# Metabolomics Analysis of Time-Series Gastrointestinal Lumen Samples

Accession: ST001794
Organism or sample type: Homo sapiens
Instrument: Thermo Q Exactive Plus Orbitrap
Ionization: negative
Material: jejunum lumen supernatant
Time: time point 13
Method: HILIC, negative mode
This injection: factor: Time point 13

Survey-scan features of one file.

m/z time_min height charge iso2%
245.077 5.13 1.3e5 - -
291.082 5.13 9.6e4 - -
103.002 5.14 5.3e5 - -
531.298 5.14 1.0e5 - -
225.068 5.15 1.3e5 2 -
216.086 5.15 1.0e5 - -
182.044 5.15 4.1e5 1 -
257.066 5.15 1.6e5 1 -
103.002 5.15 4.8e5 - -
213.086 5.15 1.5e5 - -
227.055 5.17 1.8e5 1 -
115.019 5.17 2.8e5 - -
236.055 5.18 6.7e5 - -
504.332 5.18 1.4e5 1 -
204.086 5.18 2.4e5 1 -
481.243 5.18 9.7e4 1 -
173.044 5.19 1.1e5 - -
156.065 5.20 7.5e5 1 -
351.092 5.20 1.3e5 1 -
203.055 5.20 9.4e4 - -
235.081 5.21 9.6e4 - -
224.061 5.22 7.7e5 2 -
323.621 5.22 1.3e5 2 -
281.087 5.22 3.3e5 1 -
115.013 5.22 1.7e5 - -
158.019 5.22 1.6e5 - -
201.025 5.23 1.7e5 1 -
232.058 5.24 2.0e5 2 -
225.068 5.24 1.4e5 2 -
132.866 5.25 6.7e5 - -
134.863 5.25 5.1e5 - -
185.063 5.25 2.0e5 - -
100.932 5.25 5.3e5 - -
239.055 5.25 1.4e5 1 -
167.835 5.26 1.3e5 - -
315.126 5.26 1.1e5 2 -
132.866 5.27 7.5e5 - -
524.267 5.27 2.6e5 1 -
169.832 5.27 1.5e5 - -
162.837 5.27 1.2e5 - -
156.029 5.29 1.3e5 - -
160.840 5.29 1.3e5 - -
534.249 5.31 1.5e5 - -
511.761 5.31 1.4e5 - -
128.067 5.31 2.8e5 - -
254.622 5.31 2.4e5 - -
256.627 5.31 1.3e5 2 -
128.070 5.31 1.3e5 - -
512.047 5.31 9.3e4 1 -
754.394 5.32 3.0e5 1 10
515.266 5.32 2.8e5 - -
507.271 5.33 9.7e4 - -
100.932 5.33 4.9e5 - -
75.007 5.33 1.9e5 - -
277.095 5.34 5.8e5 1 30
304.114 5.34 2.8e5 1 -
339.092 5.34 1.9e5 1 -
345.129 5.34 2.2e5 1 -
60.279 5.34 2.2e5 - -
197.128 5.34 2.2e5 1 -
615.367 5.34 2.2e5 1 -
60.280 5.34 1.3e5 - -
273.061 5.34 9.5e4 - -
100.932 5.35 3.3e5 - -
242.115 5.35 1.5e5 - -
690.431 5.35 1.3e5 1 -
326.134 5.35 1.1e5 - -
65.013 5.36 2.2e5 - -
87.007 5.36 1.5e5 - -
390.238 5.36 1.6e5 1 -
390.223 5.36 1.3e5 1 -
227.102 5.36 1.3e5 - -
203.159 5.37 3.7e5 1 -
462.285 5.38 2.7e5 1 -
395.118 5.38 1.1e5 - -
281.087 5.39 1.4e5 - -
449.253 5.40 2.1e5 1 -
87.007 5.40 4.6e5 - -
504.332 5.41 4.6e5 1 -
155.033 5.41 4.4e5 1 -
439.280 5.41 1.3e5 1 -
506.310 5.41 1.0e5 1 -
225.068 5.42 2.1e5 2 -
197.044 5.42 2.0e5 - -
115.919 5.42 1.9e5 - -
147.065 5.42 1.0e5 - -
87.007 5.43 7.1e5 1 5
483.271 5.43 3.3e5 - -
363.143 5.43 1.7e5 - -
175.060 5.43 1.6e5 - -
277.095 5.43 1.4e5 - -
147.028 5.43 1.2e5 - -
185.044 5.43 9.7e4 - -
134.863 5.43 6.5e5 - -
100.932 5.43 6.2e5 - -
103.002 5.43 5.2e5 - -
235.071 5.43 4.5e5 1 7
509.286 5.43 4.2e5 1 -
191.055 5.43 3.2e5 - -
542.224 5.43 2.4e5 1 -
509.310 5.43 2.1e5 1 46
215.055 5.43 1.8e5 - -
395.135 5.43 1.6e5 - -
165.018 5.43 1.5e5 - -
203.055 5.43 1.4e5 - -
315.119 5.43 1.3e5 - -
283.102 5.43 1.3e5 - -
381.118 5.43 1.2e5 - -
283.081 5.43 1.2e5 - -
227.055 5.43 1.2e5 - -
211.060 5.43 1.1e5 - -
277.038 5.43 1.0e5 - -
207.050 5.43 1.0e5 - -
291.088 5.43 1.0e5 - -
84.007 5.43 9.6e4 - -
175.023 5.43 9.4e4 - -
287.089 5.44 6.3e5 1 28
351.092 5.44 5.8e5 1 10
341.063 5.44 5.2e5 1 29
61.987 5.44 4.4e5 - -
367.102 5.44 4.1e5 1 -
112.984 5.44 3.5e5 - -
116.927 5.44 3.2e5 - -
199.071 5.44 2.9e5 - -
195.086 5.44 2.5e5 - -
395.097 5.44 2.3e5 1 -
305.087 5.44 1.8e5 - -
173.044 5.44 1.7e5 - -
136.039 5.44 1.7e5 - -
240.027 5.44 1.5e5 - -
473.274 5.44 1.4e5 - -
271.081 5.44 1.4e5 - -
179.033 5.44 1.4e5 - -
193.070 5.44 1.2e5 - -
231.063 5.44 1.1e5 - -
129.018 5.44 1.1e5 - -
180.029 5.44 1.0e5 - -
191.018 5.44 9.8e4 - -
329.063 5.44 9.6e4 - -
217.071 5.44 9.6e4 - -
217.034 5.44 9.2e4 - -
87.007 5.45 6.7e5 - -
497.288 5.45 5.1e5 - -
187.940 5.45 3.7e5 - -
136.861 5.45 2.5e5 - -
165.075 5.45 1.5e5 - -
566.345 5.45 1.4e5 - -
256.045 5.45 1.2e5 - -
266.587 5.45 9.5e4 2 -
427.316 5.46 1.3e5 - -
232.930 5.46 1.2e5 1 -
507.270 5.46 3.8e5 1 -
134.893 5.46 1.0e5 - -
124.822 5.49 6.2e5 - -
125.073 5.49 1.1e5 - -
498.072 5.49 4.4e5 1 -
124.825 5.49 3.3e5 - -
495.238 5.49 1.4e5 - -
501.367 5.50 1.8e5 - -
509.287 5.50 1.2e5 - -
598.213 5.50 1.2e5 - -
564.328 5.51 1.6e5 - -
331.012 5.52 4.7e5 - -
540.330 5.52 2.6e5 - -
566.275 5.52 1.3e5 - -
593.331 5.52 1.3e5 - -
507.270 5.52 2.3e5 1 -
351.092 5.52 2.1e5 - -
498.092 5.52 5.2e5 1 -
498.220 5.53 2.5e5 - -
246.074 5.53 2.3e5 2 -
498.072 5.54 3.9e5 1 -
498.355 5.54 2.7e5 - -
495.238 5.54 1.9e5 - -
65.013 5.54 1.9e5 - -
125.071 5.54 9.3e4 - -
480.277 5.55 1.8e5 - -
464.300 5.56 6.4e5 1 -
496.273 5.57 6.2e5 1 -
566.345 5.57 5.9e5 1 -
554.344 5.57 5.0e5 1 -
339.092 5.57 4.1e5 1 -
309.081 5.57 2.8e5 - -
568.361 5.57 2.6e5 1 -
112.984 5.57 2.3e5 - -
119.033 5.57 1.5e5 - -
199.071 5.57 1.3e5 - -
164.056 5.58 5.2e5 1 -
554.314 5.58 2.9e5 1 -
61.987 5.58 9.5e4 - -
183.051 5.58 9.5e4 - -
248.095 5.58 7.8e5 1 7
565.332 5.58 5.6e5 - -
281.087 5.58 1.2e5 - -
112.984 5.59 2.2e5 - -
294.626 5.59 1.1e5 - -
116.024 5.59 1.1e5 - -
87.007 5.60 1.0e5 - -
60.037 5.60 1.5e5 - -
467.240 5.60 1.1e5 1 -
132.866 5.60 5.6e5 - -
328.161 5.61 1.5e5 2 -
463.234 5.63 4.4e5 1 -
286.621 5.63 4.2e5 2 -
100.932 5.63 3.7e5 - -
356.254 5.63 2.4e5 1 -
577.385 5.63 1.2e5 1 -
562.313 5.63 1.1e5 1 -
292.621 5.64 5.8e5 2 -
727.353 5.64 2.5e5 1 -
425.165 5.64 9.2e4 - -
61.815 5.65 5.6e5 - -
559.330 5.65 2.2e5 1 -
139.082 5.65 1.8e5 - -
61.926 5.65 1.8e5 - -
61.816 5.65 1.6e5 - -
184.071 5.65 1.5e5 - -
531.317 5.65 1.4e5 1 -
111.030 5.66 4.9e5 - -
514.282 5.66 6.4e5 1 6
560.234 5.66 3.7e5 1 -
423.285 5.66 2.5e5 - -
647.378 5.66 2.2e5 1 11
69.903 5.66 1.5e5 - -
119.069 5.66 1.2e5 - -
518.255 5.66 1.1e5 2 -
132.866 5.67 5.7e5 - -
100.932 5.67 4.5e5 - -
316.996 5.67 1.1e5 - -
324.022 5.67 9.7e4 - -
239.055 5.68 1.3e5 - -
452.277 5.68 2.3e5 1 -
279.020 5.68 1.8e5 1 33
467.240 5.68 9.3e4 - -
365.107 5.69 1.8e5 1 -
103.002 5.69 1.4e5 - -
278.605 5.69 1.3e5 2 -
441.118 5.69 9.5e4 - -
474.261 5.70 5.7e5 1 -
252.571 5.70 2.3e5 2 -
506.151 5.70 1.1e5 1 -
232.058 5.70 1.1e5 2 -
111.030 5.70 7.3e5 1 -
310.115 5.70 1.5e5 - -
527.284 5.70 1.3e5 - -
61.987 5.71 1.7e5 - -
65.013 5.72 2.1e5 - -
409.235 5.72 1.1e5 1 -
158.019 5.72 1.1e5 - -
233.102 5.72 1.0e5 - -
115.013 5.73 1.1e5 - -
416.246 5.73 1.5e5 1 -
201.025 5.73 1.2e5 - -
129.018 5.74 2.7e5 - -
351.092 5.75 5.4e5 1 3
305.087 5.75 4.2e5 1 -
112.984 5.75 2.9e5 - -
179.055 5.75 2.5e5 1 11
286.621 5.76 6.9e5 2 -
478.316 5.76 5.9e5 1 5
194.044 5.76 4.3e5 1 -
287.089 5.76 4.0e5 1 32
341.063 5.76 2.9e5 1 32
236.055 5.76 2.9e5 1 -
227.102 5.76 9.7e4 - -
512.267 5.77 3.1e5 1 -
257.066 5.78 1.8e5 1 -
591.352 5.78 1.1e5 1 -
273.061 5.78 1.1e5 - -
611.368 5.78 1.1e5 1 -
235.071 5.78 1.0e5 - -
464.300 5.79 3.7e5 - -
331.012 5.79 2.2e5 - -
620.303 5.80 3.8e5 1 12
482.292 5.80 3.2e5 1 -
307.626 5.80 2.5e5 2 -
560.234 5.80 1.9e5 1 -
70.155 5.80 1.8e5 - -
62.472 5.80 1.4e5 - -
435.198 5.80 1.3e5 1 -
70.156 5.80 9.8e4 - -
339.092 5.81 3.7e5 1 -
584.232 5.81 2.7e5 1 11
359.643 5.81 2.7e5 2 -
301.626 5.81 2.3e5 2 -
480.309 5.81 1.1e5 1 -
284.022 5.81 5.5e5 1 -
116.927 5.81 2.8e5 - -
158.032 5.81 2.0e5 - -
527.212 5.81 1.9e5 1 -
140.009 5.81 1.8e5 - -
465.224 5.81 1.6e5 - -
97.003 5.82 7.6e5 1 6
250.071 5.82 7.5e5 1 -
329.063 5.82 2.5e5 - -
478.293 5.82 1.6e5 1 -
225.023 5.82 1.5e5 - -
193.012 5.82 1.2e5 - -
331.060 5.82 9.9e4 - -
211.071 5.83 4.7e5 - -
112.984 5.83 2.5e5 - -
395.097 5.83 1.4e5 - -
381.118 5.83 1.1e5 - -
529.300 5.83 3.6e5 1 -
315.119 5.83 2.6e5 1 -
338.171 5.83 1.7e5 1 -
509.310 5.83 1.4e5 1 -
657.330 5.84 1.7e5 1 -
526.302 5.84 1.6e5 1 -
476.276 5.85 4.3e5 1 -
111.030 5.85 3.6e5 - -
175.060 5.85 1.6e5 - -
464.277 5.86 6.7e5 1 3
348.176 5.86 3.5e5 2 -
404.181 5.86 1.5e5 1 -
837.246 5.86 1.1e5 1 -
452.277 5.87 5.9e5 1 -
514.283 5.87 3.7e5 1 -
466.233 5.87 1.3e5 1 -
213.087 5.87 3.2e5 - -
278.605 5.87 1.9e5 2 -
300.618 5.87 1.3e5 2 -
218.103 5.87 1.2e5 - -
132.866 5.88 4.7e5 - -
247.027 5.88 2.7e5 1 -
489.269 5.89 6.4e5 1 -
572.325 5.89 3.1e5 1 8
184.071 5.89 9.9e4 - -
233.066 5.89 9.5e4 - -
275.103 5.90 5.8e5 1 -
221.065 5.90 1.8e5 1 -
542.314 5.90 1.7e5 1 -
552.375 5.90 1.6e5 1 -
266.605 5.91 4.4e5 2 -
517.219 5.91 1.8e5 1 31
194.044 5.91 1.6e5 - -
160.060 5.92 5.2e5 - -
275.113 5.92 5.1e5 1 -
227.055 5.92 3.9e5 1 -
378.215 5.92 3.6e5 1 35
308.634 5.92 2.6e5 2 -
296.099 5.92 2.6e5 - -
217.034 5.92 2.1e5 1 -
460.269 5.92 1.7e5 1 -
193.049 5.92 1.6e5 - -
349.092 5.92 1.2e5 1 -
465.248 5.92 1.1e5 1 -
263.076 5.92 1.1e5 - -
91.775 5.92 9.3e4 - -
154.035 5.93 7.2e5 - -
112.984 5.93 3.1e5 - -
217.070 5.93 2.3e5 - -
422.054 5.93 1.0e5 - -
163.060 5.94 1.4e5 - -
165.018 5.94 9.2e4 - -
478.316 5.94 9.2e4 1 -
132.866 5.95 5.3e5 - -
116.927 5.95 2.0e5 - -
491.285 5.95 1.1e5 - -
423.059 5.95 4.9e5 1 -
61.987 5.95 2.2e5 - -
140.009 5.96 5.1e5 - -
257.042 5.97 9.8e4 - -
336.158 5.98 5.2e5 2 -
271.081 5.98 2.9e5 - -
553.227 5.98 2.3e5 1 -
350.150 5.98 1.8e5 1 -
726.395 5.98 1.7e5 1 -
431.118 5.98 1.2e5 - -
140.009 5.99 7.6e5 1 -
97.003 5.99 3.1e5 - -
551.321 5.99 2.1e5 1 -
114.029 5.99 1.6e5 - -
101.023 5.99 1.1e5 - -
183.015 5.99 9.4e4 - -
470.297 6.00 5.1e5 1 -
218.103 6.00 2.5e5 1 -
492.271 6.00 1.9e5 1 -
99.018 6.00 9.5e4 - -
100.932 6.00 3.5e5 - -
261.087 6.00 1.3e5 1 -
498.328 6.01 4.0e5 1 6
677.374 6.02 1.7e5 1 -
80.376 6.02 1.4e5 - -
220.060 6.02 1.3e5 - -
713.351 6.02 9.7e4 1 36
262.619 6.04 4.0e5 2 -
132.866 6.04 3.9e5 - -
314.113 6.04 2.8e5 1 -
431.118 6.05 9.5e4 1 92
721.364 6.05 4.7e5 1 -
154.035 6.05 3.8e5 - -
239.055 6.05 2.6e5 1 -
286.603 6.05 1.4e5 2 -
489.269 6.06 5.0e5 1 -
94.979 6.06 2.3e5 - -
111.030 6.06 1.8e5 - -
419.227 6.06 1.8e5 - -
596.146 6.06 1.3e5 - -
491.227 6.06 1.2e5 1 -
